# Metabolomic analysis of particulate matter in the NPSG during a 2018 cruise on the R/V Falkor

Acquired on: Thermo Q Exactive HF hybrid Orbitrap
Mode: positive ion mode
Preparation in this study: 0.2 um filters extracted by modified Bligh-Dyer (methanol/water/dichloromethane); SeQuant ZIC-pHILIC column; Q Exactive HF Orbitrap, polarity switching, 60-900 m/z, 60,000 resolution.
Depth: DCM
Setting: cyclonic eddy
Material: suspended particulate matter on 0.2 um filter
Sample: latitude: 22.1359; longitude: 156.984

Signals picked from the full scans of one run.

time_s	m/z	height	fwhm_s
82	359.168	5.3e4	7
83	366.249	5.3e4	15
83	142.123	4.7e4	11
84	268.155	7.2e4	119
84	113.071	5.9e4	11
84	198.113	5.6e4	13
84	265.143	5.5e4	8
85	169.069	5.5e4	7
86	122.547	7.1e4	75
87	100.025	5.0e4	10
89	97.040	6.9e4	56
93	432.239	1.1e5	6
93	358.222	6.8e4	90
93	243.159	6.6e4	52
93	292.212	6.4e4	8
93	161.133	6.2e4	20
93	105.045	6.1e4	17
93	184.097	5.8e4	57
93	366.249	5.6e4	6
93	278.196	5.6e4	16
93	207.124	5.3e4	6
93	107.050	5.0e4	6
93	317.159	4.7e4	10
94	353.157	9.7e4	19
94	415.212	7.5e4	6
94	422.275	7.4e4	55
94	167.118	6.1e4	93
94	288.217	5.7e4	27
94	343.212	5.3e4	8
94	363.221	5.3e4	27
94	137.107	4.9e4	16
95	125.108	1.7e5	505
95	223.097	5.3e4	20
95	359.206	5.1e4	11
96	331.175	6.3e4	46
96	221.154	5.8e4	20
96	265.104	5.3e4	7
97	318.112	1.4e5	6
97	231.116	1.3e5	10
97	158.027	1.0e5	7
97	141.001	6.6e4	5
98	259.148	7.1e4	4
98	193.159	5.1e4	4
99	280.176	3.2e5	8
99	192.138	2.3e5	8
99	263.149	2.2e5	6
99	250.178	7.6e4	14
99	359.168	4.5e4	7
100	98.985	8.1e4	5
101	236.149	2.1e5	6
101	219.123	1.4e5	6
101	229.199	6.5e4	9
101	448.255	6.2e4	20
101	243.207	5.5e4	23
101	73.077	5.5e4	26
101	232.119	4.6e4	6
101	297.050	4.6e4	7
102	163.133	1.4e5	6
102	200.165	7.6e4	5
102	205.122	7.5e4	28
102	151.148	6.7e4	96
102	295.115	5.7e4	25
102	112.087	5.2e4	11
102	374.254	5.2e4	7
102	278.211	5.0e4	10
102	128.107	5.0e4	6
102	259.118	7.2e4	101
103	220.133	8.2e4	16
103	228.131	5.7e4	30
103	392.265	5.6e4	40
103	324.166	5.5e4	5
103	71.050	5.4e4	29
103	83.086	4.8e4	9
104	171.149	3.5e5	10
104	197.117	2.4e5	472
104	177.128	1.4e5	444
104	476.307	1.3e5	7
104	290.269	6.3e4	18
105	246.170	2.2e5	446
105	335.978	5.8e4	5
105	102.067	4.7e4	15
106	172.133	2.9e5	25
106	432.281	2.6e5	7
106	373.094	5.5e4	7
107	194.154	1.5e5	9
107	84.081	5.8e4	94
107	321.211	4.6e4	9
108	99.092	2.1e5	7
108	244.191	1.4e5	17
108	193.144	9.5e4	6
109	190.032	3.7e5	7
109	226.180	2.1e5	12
110	207.059	1.5e5	7
110	119.090	5.8e4	5
111	327.201	9.5e4	6
111	105.045	5.4e4	6
113	339.179	6.3e4	30
114	283.175	3.4e5	7
114	167.118	6.8e4	23
114	227.090	5.0e4	6
